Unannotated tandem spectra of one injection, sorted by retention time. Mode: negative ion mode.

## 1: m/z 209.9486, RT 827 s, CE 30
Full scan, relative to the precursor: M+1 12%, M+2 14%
Mass,abundance (%)
61.987,100
209.949,78

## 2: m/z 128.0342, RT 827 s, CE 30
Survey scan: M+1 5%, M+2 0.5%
Mass,abundance (%)
57.975,2
61.925,2
62.896,2
66.966,2
68.949,2
71.048,2
75.065,1
83.927,2
84.928,1
86.926,2
96.053,1
96.079,2
96.112,1
96.900,1
104.066,2
109.011,2
116.068,1
128.034,100

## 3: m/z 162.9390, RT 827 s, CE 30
Mass,abundance (%)
61.987,100
116.920,3

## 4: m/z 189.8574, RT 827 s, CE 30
Mass,abundance (%)
61.987,18
143.864,100
161.875,49
189.857,15

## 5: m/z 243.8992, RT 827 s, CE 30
Mass,abundance (%)
61.987,100
151.913,2
197.906,40
243.899,43

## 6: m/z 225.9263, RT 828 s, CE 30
Mass,abundance (%)
61.987,100
217.252,3
225.926,75

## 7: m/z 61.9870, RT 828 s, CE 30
Mass,abundance (%)
61.987,100

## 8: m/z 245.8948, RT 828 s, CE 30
Mass,abundance (%)
61.987,100
199.901,38
245.895,41

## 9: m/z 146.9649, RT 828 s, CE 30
Mass,abundance (%)
61.987,100

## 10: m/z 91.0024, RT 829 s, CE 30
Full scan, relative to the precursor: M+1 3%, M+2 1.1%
Mass,abundance (%)
57.395,100

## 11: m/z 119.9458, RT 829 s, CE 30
Mass,abundance (%)
52.628,5
61.987,100
68.518,5
74.362,5
92.580,5
116.862,6

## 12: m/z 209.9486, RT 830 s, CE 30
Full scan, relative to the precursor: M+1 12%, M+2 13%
Mass,abundance (%)
61.987,100
209.949,79

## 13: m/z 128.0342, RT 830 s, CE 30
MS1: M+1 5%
Mass,abundance (%)
75.488,2
79.988,2
93.087,2
128.034,100

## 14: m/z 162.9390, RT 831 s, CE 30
Mass,abundance (%)
61.987,100
116.920,3

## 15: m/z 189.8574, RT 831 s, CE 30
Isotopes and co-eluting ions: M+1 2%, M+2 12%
Mass,abundance (%)
61.987,18
143.864,100
161.875,48
189.857,14

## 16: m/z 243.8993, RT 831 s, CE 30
Mass,abundance (%)
61.987,100
151.913,2
197.906,39
216.954,2
243.899,37

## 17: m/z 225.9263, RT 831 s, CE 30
Mass,abundance (%)
61.987,100
217.968,2
225.926,60

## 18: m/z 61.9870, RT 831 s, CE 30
Mass,abundance (%)
61.987,100

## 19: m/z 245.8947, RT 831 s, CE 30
Mass,abundance (%)
61.987,100
199.901,45
245.895,50

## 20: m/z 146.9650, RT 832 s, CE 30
Mass,abundance (%)
61.987,100

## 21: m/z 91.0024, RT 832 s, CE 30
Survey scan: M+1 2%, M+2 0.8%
Mass,abundance (%)
57.742,83
63.148,79
70.058,84
72.741,100
75.303,71

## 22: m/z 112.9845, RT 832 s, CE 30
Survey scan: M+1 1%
Mass,abundance (%)
68.090,63
68.994,100
81.034,72
89.018,76

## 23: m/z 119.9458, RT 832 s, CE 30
Mass,abundance (%)
50.820,5
54.109,4
60.304,4
60.793,5
61.987,100
70.314,5

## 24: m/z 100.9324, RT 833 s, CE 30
Mass,abundance (%)
59.013,21
73.028,23
100.932,100

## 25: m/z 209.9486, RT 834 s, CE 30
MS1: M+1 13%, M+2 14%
Mass,abundance (%)
61.987,100
209.949,64

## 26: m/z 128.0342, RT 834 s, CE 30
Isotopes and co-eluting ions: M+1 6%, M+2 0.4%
Mass,abundance (%)
50.520,2
51.493,2
56.295,2
67.036,2
82.029,2
110.387,2
128.034,100

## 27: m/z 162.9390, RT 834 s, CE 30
Mass,abundance (%)
61.987,100

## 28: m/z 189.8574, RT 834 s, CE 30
Mass,abundance (%)
61.987,23
143.864,100
161.875,53
189.857,14

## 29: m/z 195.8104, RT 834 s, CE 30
Mass,abundance (%)
61.987,30
103.919,85
136.943,2
149.913,17
160.841,100
195.811,79

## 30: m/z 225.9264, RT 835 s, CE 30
Mass,abundance (%)
61.987,100
225.926,58

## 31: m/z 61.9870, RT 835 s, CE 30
Mass,abundance (%)
61.987,100

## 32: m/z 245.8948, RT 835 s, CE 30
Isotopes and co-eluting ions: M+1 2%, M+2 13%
Mass,abundance (%)
61.987,100
199.902,37
245.895,33

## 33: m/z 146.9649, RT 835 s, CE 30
Mass,abundance (%)
61.987,100

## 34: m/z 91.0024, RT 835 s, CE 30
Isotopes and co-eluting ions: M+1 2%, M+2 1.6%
Mass,abundance (%)
50.488,78
68.337,100
80.843,80

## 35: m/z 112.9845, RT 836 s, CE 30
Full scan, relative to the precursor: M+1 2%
Mass,abundance (%)
68.994,100
76.799,59
81.617,62
107.656,67

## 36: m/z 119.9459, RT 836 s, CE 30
Mass,abundance (%)
60.562,5
61.987,100
68.833,5
71.791,4
79.277,4
86.694,4
95.126,5
95.774,5
99.751,5

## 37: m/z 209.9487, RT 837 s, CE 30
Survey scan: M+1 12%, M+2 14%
Mass,abundance (%)
61.987,100
209.949,77

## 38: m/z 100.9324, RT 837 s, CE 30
Mass,abundance (%)
59.013,16
64.901,10
73.028,18
100.933,100

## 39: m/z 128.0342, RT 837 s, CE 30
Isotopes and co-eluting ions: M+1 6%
Mass,abundance (%)
80.727,2
84.288,2
84.580,2
87.916,2
128.034,100

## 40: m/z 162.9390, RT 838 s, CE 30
Mass,abundance (%)
61.987,100

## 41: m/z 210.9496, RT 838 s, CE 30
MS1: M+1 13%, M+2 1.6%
Mass,abundance (%)
61.987,100
210.949,60

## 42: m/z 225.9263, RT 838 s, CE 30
Mass,abundance (%)
61.987,100
213.807,7
225.927,55

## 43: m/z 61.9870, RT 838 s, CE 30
Mass,abundance (%)
61.987,100

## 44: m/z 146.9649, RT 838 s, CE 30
Mass,abundance (%)
61.987,100

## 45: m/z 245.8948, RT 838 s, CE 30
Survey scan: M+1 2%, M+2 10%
Mass,abundance (%)
61.987,100
199.901,40
245.895,39

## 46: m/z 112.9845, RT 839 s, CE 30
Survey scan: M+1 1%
Mass,abundance (%)
50.025,78
54.143,87
58.999,84
60.205,81
68.994,100

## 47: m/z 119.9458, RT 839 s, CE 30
Mass,abundance (%)
52.413,4
57.000,4
59.029,5
61.987,100
82.676,6
110.770,5

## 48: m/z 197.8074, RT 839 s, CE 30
Mass,abundance (%)
61.987,34
89.112,2
141.912,2
159.881,2
160.841,31
162.838,83
197.808,100

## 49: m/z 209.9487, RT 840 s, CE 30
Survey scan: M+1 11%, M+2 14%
Mass,abundance (%)
61.987,100
209.949,81

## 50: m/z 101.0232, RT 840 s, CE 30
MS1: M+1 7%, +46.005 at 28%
Mass,abundance (%)
59.012,62
73.028,100
75.957,45
101.023,64

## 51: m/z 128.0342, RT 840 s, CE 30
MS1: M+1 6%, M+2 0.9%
Mass,abundance (%)
55.653,2
59.364,2
61.797,2
125.443,2
128.034,100

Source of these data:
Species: Arabidopsis thaliana
MS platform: Thermo Q Exactive HF hybrid Orbitrap
Preparation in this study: Lyophilized tissue extracted with methanol/MTBE/water; lipids on CSH C18 positive mode, polar metabolites on BEH amide HILIC in positive and negative mode, Thermo Q Exactive HF.
Material: plant tissue
Method: HILIC amide, negative mode
Project: Arabidopsis Nit1 knockout metabolomics
Repository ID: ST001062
